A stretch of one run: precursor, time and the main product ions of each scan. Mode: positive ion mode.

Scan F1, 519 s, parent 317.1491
57.0342 / 53;
69.0341 / 55;
71.0498 / 525;
73.0290 / 63;
81.0340 / 42;
83.0497 / 191;
85.0289 / 695;
86.0969 / 70;
87.0446 / 42;
97.0288 / 154;
98.9757 / 118;
110.9756 / 49;
111.0443 / 53;
116.9861 / 67;
128.9859 / 62;
129.0546 / 55;
143.0015 / 81;
158.9963 / 45;
161.0120 / 88;
170.9960 / 56;
188.0704 / 64;
219.0171 / 72;
237.0279 / 46;
257.0443 / 56;
285.0389 / 66;
287.0546 / 1000;
288.0580 / 168;
302.0417 / 220

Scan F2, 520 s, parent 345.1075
70.0656 / 64;
71.0496 / 76;
72.0813 / 62;
81.0703 / 52;
85.0290 / 118;
86.0969 / 144;
93.0701 / 50;
97.0287 / 46;
114.0917 / 155;
122.0603 / 189;
134.0446 / 73;
135.0803 / 48;
135.1169 / 64;
137.0597 / 205;
140.0706 / 323;
146.0596 / 48;
151.0389 / 137;
163.0749 / 47;
172.0395 / 140;
181.0840 / 52;
204.0656 / 1000;
205.0690 / 111;
206.0820 / 99;
219.0177 / 47;
303.0492 / 95;
328.1756 / 57;
343.1349 / 51;
343.1721 / 92

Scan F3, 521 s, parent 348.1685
69.0705 / 72;
70.0658 / 110;
81.0341 / 79;
81.0704 / 60;
84.0450 / 63;
85.0290 / 112;
89.0601 / 83;
96.0811 / 59;
97.0287 / 59;
107.0860 / 61;
114.0916 / 1000;
115.0951 / 58;
127.0391 / 64;
136.0758 / 59;
137.0599 / 88;
147.0437 / 130;
158.9968 / 77;
173.0424 / 195;
177.0545 / 183;
199.0365 / 89;
203.0527 / 246;
205.0687 / 61;
209.1648 / 121;
227.1774 / 58;
228.1597 / 115;
243.0886 / 83;
281.2224 / 103;
322.2484 / 112

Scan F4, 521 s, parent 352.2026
70.0655 / 117;
71.0497 / 168;
72.0812 / 90;
81.0704 / 83;
83.0494 / 87;
85.0289 / 380;
86.0353 / 98;
86.0968 / 87;
89.0600 / 116;
97.0286 / 110;
98.9754 / 104;
116.9858 / 103;
127.0391 / 87;
137.0598 / 89;
145.0287 / 211;
147.0439 / 308;
177.0547 / 743;
191.0700 / 96;
192.1017 / 99;
207.0647 / 104;
248.1393 / 1000;
249.1417 / 153;
255.0641 / 80;
259.1333 / 155;
281.2225 / 109;
317.0655 / 516;
319.0967 / 77;
329.0327 / 75

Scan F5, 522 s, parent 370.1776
70.0656 / 144;
81.0339 / 108;
81.0701 / 107;
85.0287 / 161;
86.0969 / 175;
89.0600 / 151;
109.1012 / 116;
114.0914 / 108;
137.0598 / 259;
137.0958 / 139;
145.0285 / 359;
147.0437 / 127;
149.0593 / 130;
161.0589 / 116;
161.0965 / 190;
167.0703 / 296;
175.0385 / 165;
177.0546 / 1000;
187.0754 / 144;
191.0700 / 129;
207.0648 / 269;
217.0492 / 145;
219.0168 / 157;
237.0271 / 125;
255.0638 / 108;
331.0373 / 123;
347.0349 / 195;
349.0303 / 205

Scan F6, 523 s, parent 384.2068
69.0340 / 43;
70.0657 / 77;
81.0340 / 37;
81.0703 / 67;
85.0289 / 93;
86.0970 / 37;
91.0548 / 35;
93.0704 / 51;
97.0289 / 58;
105.0187 / 64;
107.0859 / 55;
109.0286 / 43;
109.0650 / 44;
114.0915 / 60;
121.1013 / 39;
125.0961 / 30;
127.0394 / 82;
135.1168 / 45;
137.0598 / 191;
151.0390 / 1000;
152.0424 / 45;
169.1337 / 51;
201.0541 / 67;
217.0493 / 46;
255.0650 / 57;
329.1377 / 67

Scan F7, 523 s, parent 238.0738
67.0547 / 226;
69.0705 / 539;
71.0498 / 579;
81.0704 / 902;
83.0497 / 918;
93.0702 / 534;
95.0859 / 591;
97.0651 / 216;
98.9756 / 245;
99.0809 / 398;
105.0704 / 422;
107.0857 / 531;
109.0648 / 242;
109.1015 / 519;
121.1014 / 553;
123.0804 / 216;
123.1171 / 521;
127.1120 / 310;
133.1013 / 1000;
135.1171 / 294;
139.1115 / 294;
145.1011 / 244;
147.1168 / 277;
151.1115 / 763;
213.9227 / 226;
219.1740 / 289;
236.1488 / 304;
236.1714 / 237

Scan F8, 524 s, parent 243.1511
56.9655 / 49;
84.9602 / 51;
98.9757 / 175;
116.9861 / 152;
128.0707 / 135;
128.9860 / 33;
132.0807 / 132;
134.9965 / 93;
156.0811 / 43;
158.0837 / 37;
158.9966 / 65;
159.0916 / 1000;
160.0757 / 65;
161.0120 / 61;
170.0597 / 48;
177.0071 / 63;
184.0757 / 201;
185.0709 / 422;
199.0870 / 42;
200.0704 / 99;
201.0068 / 40;
201.1023 / 143;
219.0174 / 62;
227.0814 / 369;
237.0280 / 34

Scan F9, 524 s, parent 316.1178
71.0497 / 89;
85.0289 / 133;
98.9755 / 31;
139.0388 / 83;
153.0182 / 68;
165.0181 / 41;
229.0487 / 35;
257.0435 / 108;
261.0743 / 33;
274.0469 / 76;
285.0388 / 333;
286.0428 / 34;
287.0543 / 208;
288.0586 / 35;
302.0416 / 1000;
303.0440 / 87

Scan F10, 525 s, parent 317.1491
71.0497 / 77;
85.0289 / 123;
139.0387 / 75;
151.0389 / 44;
153.0179 / 78;
165.0184 / 45;
257.0440 / 87;
274.0466 / 101;
285.0388 / 326;
286.0424 / 58;
287.0545 / 176;
302.0417 / 1000;
303.0451 / 142

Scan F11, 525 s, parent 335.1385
69.0706 / 247;
85.0289 / 378;
86.0969 / 277;
109.1010 / 244;
110.0603 / 618;
120.0807 / 238;
122.0602 / 739;
130.0499 / 235;
130.0654 / 458;
137.0599 / 250;
138.0549 / 324;
139.0627 / 243;
140.0706 / 790;
141.0782 / 378;
142.0865 / 197;
166.0862 / 251;
177.0551 / 506;
188.0705 / 1000;
271.1077 / 205;
271.1699 / 325;
279.1112 / 235;
291.1448 / 381;
292.1475 / 218;
297.1227 / 235;
302.1244 / 249;
305.0811 / 552;
309.1199 / 258;
317.0686 / 170

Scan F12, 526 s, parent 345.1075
69.0705 / 50;
72.0815 / 48;
79.0548 / 33;
85.0287 / 33;
86.0969 / 106;
96.0811 / 61;
114.0916 / 1000;
115.0951 / 52;
122.0604 / 90;
134.0447 / 34;
135.1166 / 35;
137.0598 / 106;
140.0706 / 142;
151.0388 / 109;
158.0266 / 35;
172.0392 / 68;
185.1651 / 33;
204.0654 / 475;
205.0688 / 61;
206.0809 / 54;
209.1644 / 74;
227.1754 / 36;
228.1598 / 76;
322.2480 / 59;
343.1727 / 33

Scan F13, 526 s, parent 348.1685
60.0451 / 144;
69.0704 / 89;
84.0449 / 78;
84.0810 / 34;
85.0288 / 54;
86.0967 / 60;
89.0599 / 32;
95.0858 / 59;
96.0811 / 64;
114.0916 / 1000;
115.0948 / 94;
136.0613 / 32;
137.0595 / 55;
147.0440 / 65;
160.0426 / 352;
173.0423 / 65;
177.0542 / 69;
191.0814 / 30;
192.1019 / 32;
202.0863 / 71;
203.0526 / 104;
204.0650 / 63;
205.0695 / 34;
209.1647 / 80;
228.1594 / 69;
322.2489 / 57;
345.0281 / 105

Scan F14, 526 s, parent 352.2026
71.0498 / 387;
83.0498 / 136;
85.0290 / 576;
86.0969 / 67;
97.0288 / 164;
98.9757 / 125;
114.0915 / 112;
116.9863 / 105;
137.0594 / 72;
141.0656 / 80;
145.0286 / 193;
147.0440 / 162;
158.9964 / 81;
159.0767 / 70;
160.0426 / 161;
161.0124 / 83;
167.0698 / 94;
177.0546 / 571;
178.0578 / 74;
185.0120 / 67;
191.0700 / 161;
219.0176 / 75;
248.1392 / 433;
259.1338 / 124;
289.0856 / 88;
317.0655 / 1000;
318.0688 / 141;
321.1105 / 126

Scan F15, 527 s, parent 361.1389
70.0657 / 159;
71.0496 / 113;
81.0341 / 604;
81.0703 / 80;
85.0286 / 164;
86.0969 / 216;
95.0495 / 87;
107.0496 / 42;
109.0286 / 42;
113.0000 / 401;
114.0915 / 109;
121.1013 / 44;
130.0654 / 53;
137.0596 / 141;
140.0705 / 88;
142.0861 / 53;
161.0595 / 193;
161.0964 / 99;
169.0261 / 1000;
186.0218 / 454;
187.0746 / 45;
201.1244 / 53;
214.0165 / 157;
253.0995 / 189;
271.1093 / 50;
287.0548 / 51;
299.1055 / 346;
359.0771 / 50

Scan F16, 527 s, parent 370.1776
85.0290 / 285;
86.0968 / 82;
107.0494 / 100;
107.0858 / 99;
114.0916 / 119;
127.0390 / 102;
137.0599 / 258;
137.0959 / 192;
145.0284 / 276;
147.0438 / 87;
149.0961 / 86;
151.1122 / 150;
161.0600 / 121;
161.0961 / 104;
165.1275 / 354;
167.0702 / 484;
175.0754 / 169;
177.0546 / 813;
178.0578 / 89;
187.0751 / 206;
191.1435 / 175;
207.0655 / 174;
209.1536 / 1000;
217.0858 / 103;
277.0847 / 90;
281.1169 / 151;
309.1137 / 146;
353.1383 / 94

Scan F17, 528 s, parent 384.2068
69.0341 / 41;
70.0657 / 72;
79.0548 / 43;
81.0703 / 70;
85.0289 / 60;
89.0601 / 38;
91.0546 / 53;
93.0702 / 39;
95.0860 / 58;
97.0289 / 50;
99.0810 / 40;
107.0496 / 46;
107.0857 / 53;
109.0650 / 39;
114.0916 / 51;
119.0858 / 36;
121.1015 / 50;
125.0966 / 40;
136.0757 / 90;
137.0598 / 167;
151.0390 / 1000;
152.0425 / 57;
167.0704 / 66;
177.0544 / 38;
201.0548 / 112;
217.0497 / 67;
311.1283 / 75;
329.1381 / 150

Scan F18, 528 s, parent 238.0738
67.0549 / 357;
69.0706 / 480;
71.0498 / 675;
81.0704 / 1000;
83.0497 / 804;
93.0704 / 683;
95.0860 / 700;
98.9759 / 305;
99.0809 / 398;
105.0703 / 334;
107.0860 / 575;
109.0650 / 256;
109.1014 / 566;
116.9861 / 255;
119.0854 / 365;
121.1015 / 700;
123.1169 / 693;
127.1121 / 466;
133.1014 / 959;
135.1171 / 384;
145.1014 / 326;
147.1168 / 387;
151.1118 / 926;
159.1167 / 326;
177.0545 / 294;
213.9220 / 372;
219.1744 / 397;
236.1490 / 517

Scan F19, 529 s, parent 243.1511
56.9655 / 62;
70.0658 / 51;
81.0339 / 38;
84.9602 / 53;
98.9758 / 173;
116.9861 / 168;
120.0811 / 77;
121.1015 / 40;
125.0962 / 36;
128.0707 / 157;
132.0808 / 109;
134.9965 / 93;
143.0019 / 44;
148.0733 / 37;
158.9966 / 63;
159.0917 / 1000;
160.0757 / 66;
161.0121 / 79;
163.0781 / 40;
170.0603 / 40;
177.0070 / 72;
184.0757 / 198;
185.0710 / 425;
200.0707 / 95;
201.1024 / 161;
219.0173 / 74;
227.0816 / 375;
237.0282 / 54

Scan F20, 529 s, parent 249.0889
69.0342 / 47;
81.0339 / 33;
81.0704 / 34;
85.0289 / 81;
98.9846 / 1000;
99.0445 / 33;
109.0286 / 36;
116.9861 / 42;
119.0859 / 38;
121.0648 / 39;
121.1014 / 34;
127.0388 / 37;
131.0856 / 57;
132.0810 / 35;
137.0598 / 36;
145.1013 / 55;
159.0803 / 109;
161.0961 / 46;
163.1115 / 35;
173.0961 / 47;
177.0548 / 58;
187.0753 / 104;
187.1116 / 94;
189.0909 / 69;
191.0701 / 38;
204.0787 / 42;
219.1012 / 39;
231.1021 / 40

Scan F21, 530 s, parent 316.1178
71.0497 / 31;
85.0290 / 58;
139.0390 / 73;
151.0388 / 42;
153.0180 / 74;
165.0184 / 36;
257.0437 / 71;
261.0764 / 32;
274.0464 / 91;
285.0390 / 325;
286.0430 / 40;
287.0543 / 90;
302.0417 / 1000;
303.0443 / 84

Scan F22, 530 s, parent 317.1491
71.0498 / 61;
85.0290 / 73;
139.0389 / 76;
153.0182 / 83;
257.0442 / 89;
261.0755 / 50;
274.0468 / 93;
285.0387 / 346;
286.0431 / 62;
287.0538 / 107;
302.0418 / 1000;
303.0448 / 182

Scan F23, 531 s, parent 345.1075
69.0341 / 90;
69.0705 / 79;
70.0657 / 556;
71.0496 / 92;
72.0814 / 122;
85.0290 / 140;
86.0970 / 328;
97.0287 / 89;
107.0859 / 79;
114.0916 / 1000;
122.0605 / 204;
130.0654 / 100;
137.0597 / 253;
140.0706 / 362;
149.0963 / 106;
151.0390 / 986;
152.0424 / 227;
158.0270 / 100;
158.0603 / 102;
172.0390 / 160;
175.0867 / 111;
181.0499 / 96;
204.0654 / 953;
205.0692 / 127;
206.0808 / 90;
283.1690 / 85;
301.1790 / 85;
343.1720 / 168

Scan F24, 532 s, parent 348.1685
60.0451 / 215;
70.0657 / 86;
81.0704 / 78;
86.0969 / 111;
93.0701 / 90;
95.0860 / 141;
107.0857 / 93;
114.0916 / 1000;
121.1013 / 104;
131.0855 / 88;
133.1012 / 85;
136.0755 / 196;
145.1008 / 69;
147.0444 / 112;
147.1164 / 87;
149.0956 / 114;
151.0755 / 103;
159.1170 / 73;
160.0426 / 165;
164.0706 / 76;
177.0544 / 77;
203.0526 / 162;
228.1590 / 73;
255.1743 / 94;
259.1691 / 70;
283.1689 / 140;
301.1778 / 125;
345.0295 / 117

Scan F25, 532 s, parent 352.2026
69.0340 / 73;
71.0498 / 282;
83.0498 / 117;
85.0290 / 574;
86.0969 / 69;
97.0288 / 154;
98.9758 / 102;
105.0188 / 105;
109.0286 / 69;
114.0916 / 58;
116.9860 / 62;
127.0391 / 166;
137.0598 / 62;
145.0285 / 91;
147.0439 / 109;
158.9965 / 85;
161.0121 / 69;
167.0701 / 77;
170.9961 / 64;
177.0546 / 349;
191.0696 / 83;
219.0180 / 96;
248.1395 / 246;
289.0862 / 61;
317.0654 / 744;
318.0685 / 103;
321.1098 / 78;
350.2413 / 1000

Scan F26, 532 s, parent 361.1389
70.0656 / 146;
73.0289 / 115;
80.0550 / 59;
81.0341 / 504;
85.0289 / 158;
86.0968 / 180;
89.0603 / 283;
95.0493 / 62;
95.0859 / 59;
97.0290 / 59;
109.0287 / 137;
113.0000 / 472;
113.0210 / 177;
114.0914 / 162;
121.1015 / 63;
133.0647 / 99;
133.0862 / 115;
136.0752 / 63;
137.0599 / 182;
140.0703 / 120;
161.0596 / 193;
161.0962 / 104;
169.0260 / 1000;
186.0222 / 249;
193.1222 / 108;
229.0322 / 109;
299.1059 / 197;
359.1302 / 369

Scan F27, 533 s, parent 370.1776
69.0342 / 117;
85.0290 / 314;
89.0603 / 140;
97.0287 / 87;
107.0860 / 139;
121.1013 / 115;
127.0393 / 131;
133.1013 / 866;
135.0803 / 101;
137.0597 / 203;
137.0961 / 620;
145.0284 / 199;
145.0497 / 76;
149.0962 / 86;
149.1325 / 223;
151.1116 / 132;
161.0594 / 103;
161.0960 / 79;
165.1275 / 440;
167.0702 / 297;
173.1327 / 103;
175.0755 / 90;
177.0547 / 569;
187.0752 / 158;
191.1431 / 368;
207.0647 / 137;
209.1536 / 1000;
217.0854 / 74

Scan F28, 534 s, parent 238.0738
71.0498 / 738;
81.0705 / 979;
83.0497 / 486;
93.0703 / 570;
95.0860 / 426;
98.9758 / 332;
99.0809 / 515;
105.0703 / 349;
107.0860 / 509;
109.0651 / 240;
109.1015 / 389;
119.0855 / 287;
121.1014 / 457;
123.1170 / 439;
127.1118 / 435;
133.1013 / 876;
135.1169 / 282;
145.1014 / 294;
147.1168 / 275;
151.1119 / 1000;
158.9966 / 365;
159.1171 / 235;
177.0069 / 251;
189.0912 / 228;
191.0701 / 478;
219.0654 / 337;
219.1012 / 268;
219.1737 / 260

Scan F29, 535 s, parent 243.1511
56.9655 / 129;
70.0658 / 476;
84.9603 / 104;
97.0288 / 97;
98.0604 / 91;
98.9758 / 394;
116.9862 / 339;
120.0810 / 542;
128.0709 / 96;
128.9859 / 84;
130.9388 / 83;
132.0807 / 144;
134.9965 / 197;
143.0018 / 92;
154.0740 / 84;
158.9965 / 130;
159.0918 / 1000;
161.0120 / 116;
163.0777 / 78;
177.0073 / 149;
184.0759 / 187;
185.0711 / 423;
200.0706 / 104;
201.1026 / 119;
217.1344 / 86;
219.0177 / 149;
227.0818 / 361;
237.0275 / 88

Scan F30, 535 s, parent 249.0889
69.0342 / 85;
81.0341 / 64;
83.0497 / 40;
85.0288 / 136;
87.0082 / 57;
97.0286 / 62;
98.9845 / 1000;
99.0444 / 50;
109.0286 / 57;
109.0648 / 42;
116.9863 / 56;
121.0648 / 48;
127.0391 / 73;
131.0854 / 56;
132.0811 / 57;
137.0598 / 66;
145.1012 / 91;
159.0802 / 89;
159.1167 / 44;
161.0966 / 39;
173.0961 / 67;
177.0546 / 58;
187.0760 / 79;
187.1116 / 121;
189.0908 / 51;
191.1056 / 40;
202.0862 / 46;
215.1064 / 65

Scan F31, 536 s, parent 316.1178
71.0497 / 194;
83.0497 / 65;
85.0289 / 249;
97.0289 / 48;
98.9755 / 44;
139.0391 / 60;
143.0015 / 32;
151.0389 / 41;
153.0179 / 78;
165.0183 / 38;
195.0289 / 60;
229.0496 / 40;
257.0442 / 105;
261.0752 / 41;
274.0471 / 79;
285.0389 / 347;
286.0427 / 40;
287.0547 / 365;
288.0569 / 60;
302.0417 / 1000;
303.0456 / 94

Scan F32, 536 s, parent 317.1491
71.0498 / 157;
83.0497 / 69;
85.0289 / 249;
97.0287 / 51;
98.9759 / 66;
139.0392 / 70;
153.0178 / 73;
165.0180 / 49;
257.0445 / 106;
261.0753 / 44;
274.0474 / 84;
285.0390 / 346;
286.0433 / 62;
287.0546 / 341;
288.0589 / 62;
302.0419 / 1000;
303.0451 / 154

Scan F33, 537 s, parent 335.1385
69.0704 / 362;
70.0658 / 502;
71.0496 / 279;
81.0704 / 282;
85.0289 / 392;
86.0969 / 263;
94.0656 / 157;
98.9844 / 254;
109.0287 / 352;
109.1015 / 263;
110.0603 / 688;
119.0857 / 248;
120.0813 / 321;
122.0602 / 1000;
133.1011 / 277;
137.0600 / 531;
137.0960 / 155;
140.0705 / 931;
141.0782 / 294;
142.0862 / 256;
157.0109 / 302;
161.0596 / 293;
177.0550 / 552;
188.0714 / 618;
277.0855 / 374;
291.1454 / 564;
292.1479 / 330;
305.0801 / 824

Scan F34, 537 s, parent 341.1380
70.0658 / 145;
85.0291 / 153;
86.0969 / 170;
114.0917 / 448;
135.0804 / 135;
137.0597 / 1000;
145.0284 / 133;
151.0389 / 706;
161.0599 / 231;
163.0756 / 186;
167.0703 / 245;
175.0754 / 286;
177.0546 / 604;
187.0753 / 527;
189.0909 / 152;
209.1644 / 147;
239.0702 / 152;
249.0907 / 196;
251.1068 / 161;
263.1067 / 166;
270.0884 / 169;
271.0956 / 266;
279.1015 / 201;
281.1167 / 330;
291.1012 / 440;
292.1056 / 163;
309.1114 / 203;
323.1276 / 167

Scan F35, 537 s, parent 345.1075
69.0340 / 126;
69.0704 / 101;
70.0658 / 735;
71.0497 / 100;
72.0815 / 203;
85.0289 / 156;
86.0969 / 437;
93.0701 / 106;
95.0861 / 102;
114.0916 / 785;
122.0602 / 256;
135.1165 / 111;
137.0598 / 251;
140.0706 / 412;
151.0390 / 712;
152.0425 / 114;
158.0599 / 101;
172.0395 / 105;
175.0868 / 122;
181.0496 / 116;
185.1646 / 148;
204.0656 / 1000;
205.0690 / 126;
206.0806 / 141;
255.1749 / 161;
273.1839 / 209;
301.1796 / 150;
343.1732 / 192

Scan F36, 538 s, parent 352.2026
70.0658 / 513;
71.0498 / 412;
83.0498 / 184;
85.0289 / 746;
86.0970 / 197;
97.0288 / 237;
98.9758 / 195;
122.0602 / 171;
127.0390 / 196;
140.0705 / 171;
146.0601 / 374;
147.0443 / 256;
148.0387 / 158;
167.0703 / 297;
174.0397 / 183;
174.0552 / 206;
177.0545 / 491;
191.0695 / 496;
248.1385 / 282;
259.1336 / 199;
261.0909 / 222;
289.0857 / 382;
290.0921 / 154;
317.0653 / 1000;
318.0699 / 205;
319.0989 / 153;
321.1110 / 417;
350.2409 / 747

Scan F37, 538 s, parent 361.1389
70.0656 / 111;
81.0340 / 436;
85.0287 / 93;
86.0603 / 73;
86.0969 / 142;
89.0596 / 52;
95.0493 / 74;
109.0288 / 60;
109.1014 / 39;
113.0001 / 415;
114.0917 / 64;
119.0857 / 70;
122.0599 / 86;
131.0490 / 38;
137.0598 / 185;
140.0707 / 101;
157.1008 / 37;
161.0595 / 167;
161.0963 / 36;
163.0754 / 40;
169.0261 / 1000;
186.0218 / 37;
187.0751 / 64;
193.1229 / 115;
229.0319 / 38;
271.1324 / 91;
299.1049 / 81;
359.1298 / 255

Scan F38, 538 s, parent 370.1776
85.0289 / 270;
97.0288 / 134;
107.0858 / 126;
127.0391 / 129;
133.1012 / 894;
135.0804 / 130;
137.0598 / 268;
137.0961 / 542;
145.0283 / 163;
149.1327 / 192;
161.0596 / 178;
165.1274 / 279;
167.0702 / 1000;
175.0753 / 286;
177.0545 / 505;
187.0753 / 477;
191.0704 / 196;
191.1429 / 286;
207.0650 / 160;
209.1534 / 542;
277.0857 / 126;
281.1167 / 312;
307.0952 / 161;
309.1116 / 265;
321.1114 / 125;
326.1148 / 141;
339.1218 / 150;
353.1384 / 117

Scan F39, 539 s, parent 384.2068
81.0705 / 36;
96.0812 / 36;
109.0651 / 32;
114.0917 / 619;
115.0950 / 34;
137.0597 / 104;
151.0390 / 1000;
152.0421 / 60;
201.0546 / 120;
209.1651 / 52;
228.1597 / 51;
322.2473 / 30

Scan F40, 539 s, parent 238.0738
69.0706 / 286;
71.0498 / 633;
81.0704 / 953;
83.0496 / 629;
93.0703 / 655;
95.0859 / 449;
98.9756 / 262;
99.0807 / 437;
105.0704 / 349;
107.0859 / 512;
109.1014 / 532;
119.0856 / 309;
121.1013 / 607;
123.1169 / 419;
127.1118 / 368;
133.1012 / 1000;
135.1167 / 360;
145.1012 / 283;
151.1116 / 875;
158.9963 / 300;
177.0068 / 281;
189.0905 / 297;
191.0699 / 501;
213.9230 / 285;
219.0651 / 261;
219.1012 / 283;
219.1738 / 255;
236.1490 / 261

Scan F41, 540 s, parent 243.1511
56.9655 / 203;
70.0657 / 233;
81.0340 / 180;
83.0861 / 466;
84.9602 / 175;
88.0398 / 178;
97.0288 / 129;
98.9758 / 584;
111.0808 / 149;
116.9861 / 487;
120.0810 / 264;
128.9859 / 139;
130.0862 / 127;
130.9384 / 129;
134.0448 / 864;
134.9966 / 298;
146.9964 / 130;
149.0122 / 126;
158.9965 / 303;
159.0916 / 1000;
161.0118 / 198;
177.0070 / 289;
184.0754 / 192;
185.0710 / 445;
201.1032 / 146;
219.0177 / 174;
227.0815 / 337;
241.0856 / 125

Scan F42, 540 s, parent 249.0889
69.0342 / 96;
81.0340 / 68;
83.0496 / 50;
85.0289 / 121;
97.0289 / 73;
98.9846 / 1000;
99.0445 / 57;
105.0702 / 47;
116.9862 / 67;
121.0651 / 74;
127.0391 / 66;
132.0808 / 87;
135.0807 / 47;
137.0597 / 53;
145.1011 / 75;
150.9914 / 46;
159.0803 / 62;
159.0920 / 115;
159.1166 / 46;
177.0548 / 47;
187.0744 / 49;
187.1119 / 97;
188.0702 / 152;
189.0739 / 50;
189.0912 / 49;
201.1024 / 57;
202.0868 / 52;
247.1313 / 77

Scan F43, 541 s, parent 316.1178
71.0497 / 71;
81.0340 / 56;
83.0496 / 30;
85.0290 / 93;
98.9757 / 31;
139.0390 / 52;
151.0386 / 41;
153.0177 / 52;
165.0184 / 51;
193.1221 / 75;
257.0445 / 89;
261.0763 / 37;
274.0458 / 84;
285.0391 / 290;
286.0434 / 37;
287.0546 / 141;
288.0592 / 41;
302.0417 / 1000;
303.0449 / 97

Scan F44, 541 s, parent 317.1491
71.0497 / 64;
81.0340 / 68;
85.0289 / 97;
139.0387 / 76;
153.0180 / 82;
165.0188 / 44;
193.1226 / 91;
257.0440 / 102;
274.0462 / 85;
285.0390 / 357;
286.0421 / 60;
287.0546 / 148;
302.0417 / 1000;
303.0451 / 170

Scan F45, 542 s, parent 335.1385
70.0658 / 100;
94.0654 / 154;
110.0603 / 906;
112.0760 / 118;
122.0601 / 761;
124.0755 / 118;
138.0549 / 387;
139.0630 / 286;
140.0705 / 1000;
141.0787 / 365;
142.0865 / 185;
164.0700 / 114;
166.0858 / 105;
177.0545 / 90;
188.0701 / 106;
226.1064 / 111;
271.1441 / 119;
277.0942 / 144;
279.1124 / 239;
291.1115 / 98;
295.1075 / 293;
297.1230 / 287;
298.1295 / 145;
305.0813 / 134;
309.1228 / 722;
310.1289 / 133;
311.1372 / 173;
319.1066 / 337

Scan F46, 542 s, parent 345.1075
69.0341 / 440;
70.0658 / 599;
81.0705 / 192;
85.0288 / 130;
86.0969 / 238;
93.0703 / 132;
95.0860 / 200;
97.0289 / 198;
99.0444 / 124;
107.0858 / 135;
109.1015 / 161;
114.0916 / 486;
122.0603 / 427;
131.0491 / 124;
133.0650 / 154;
137.0597 / 1000;
138.0634 / 174;
140.0706 / 510;
149.0599 / 121;
151.0390 / 701;
152.0424 / 130;
163.0753 / 302;
175.0751 / 139;
201.0541 / 122;
204.0657 / 765;
238.0820 / 198;
265.0860 / 204;
343.1734 / 209

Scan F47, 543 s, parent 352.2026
70.0659 / 295;
71.0497 / 363;
85.0289 / 696;
110.0604 / 386;
122.0602 / 694;
140.0707 / 564;
147.0440 / 869;
167.0700 / 310;
177.0547 / 850;
191.0693 / 343;
196.0281 / 396;
200.0230 / 468;
208.9990 / 352;
214.0384 / 285;
245.0823 / 336;
246.0709 / 840;
253.0768 / 287;
259.1326 / 728;
261.1230 / 571;
267.0765 / 520;
289.0869 / 270;
297.1235 / 1000;
305.0795 / 335;
313.1542 / 525;
317.0641 / 878;
321.1113 / 369;
339.1335 / 551;
350.2392 / 350

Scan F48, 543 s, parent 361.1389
69.0340 / 142;
70.0659 / 178;
81.0340 / 1000;
81.0704 / 119;
85.0289 / 96;
86.0606 / 142;
86.0969 / 247;
93.0703 / 94;
95.0496 / 122;
97.0289 / 107;
104.0708 / 187;
109.0287 / 138;
113.0002 / 275;
114.0916 / 86;
122.0601 / 171;
131.0491 / 107;
133.0651 / 118;
137.0596 / 562;
140.0706 / 205;
161.0598 / 425;
161.0959 / 137;
169.0260 / 639;
175.1112 / 98;
181.0495 / 101;
187.0755 / 122;
243.1383 / 88;
271.1328 / 185;
359.1292 / 188

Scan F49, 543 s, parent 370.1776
69.0342 / 155;
85.0290 / 275;
95.0860 / 139;
107.0860 / 205;
109.1013 / 166;
121.1013 / 178;
133.1013 / 1000;
135.0805 / 199;
137.0598 / 553;
137.0961 / 638;
145.0283 / 181;
149.1324 / 300;
151.1117 / 494;
161.0598 / 311;
161.0959 / 140;
165.1273 / 239;
167.0702 / 693;
173.1325 / 189;
175.0756 / 245;
177.0547 / 597;
187.0756 / 421;
191.1431 / 727;
207.0646 / 202;
209.1535 / 667;
217.0856 / 158;
281.1166 / 199;
309.1223 / 357;
353.1387 / 172

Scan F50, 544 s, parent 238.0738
67.0549 / 300;
69.0705 / 396;
71.0498 / 557;
81.0705 / 1000;
83.0497 / 742;
93.0703 / 728;
95.0859 / 636;
98.9758 / 298;
99.0809 / 313;
105.0703 / 389;
107.0859 / 671;
109.0651 / 307;
109.1016 / 612;
119.0860 / 321;
121.1015 / 668;
123.1171 / 588;
127.1119 / 469;
133.1012 / 991;
135.1169 / 521;
145.1010 / 266;
147.1170 / 349;
151.1117 / 966;
158.9968 / 329;
159.1173 / 236;
191.0700 / 287;
213.9228 / 324;
219.1738 / 357;
236.1720 / 295

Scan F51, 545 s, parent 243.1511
56.9655 / 114;
69.0342 / 107;
70.0658 / 147;
81.0340 / 177;
81.0705 / 144;
83.0861 / 281;
88.0398 / 108;
97.0288 / 139;
97.1016 / 112;
98.9758 / 405;
116.9862 / 249;
120.0811 / 176;
125.0964 / 134;
130.9385 / 108;
132.0809 / 130;
134.0448 / 404;
134.9966 / 175;
149.0118 / 94;
158.9965 / 189;
159.0918 / 1000;
161.0119 / 104;
177.0070 / 164;
184.0753 / 169;
185.0713 / 412;
200.0706 / 103;
201.1022 / 122;
227.0818 / 393;
241.0867 / 94

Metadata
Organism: Glycine max
Mass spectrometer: Q Exactive
Method: positive ion mode, Q Exactive, MS2
Study: Glycine max (soybean)-MS2
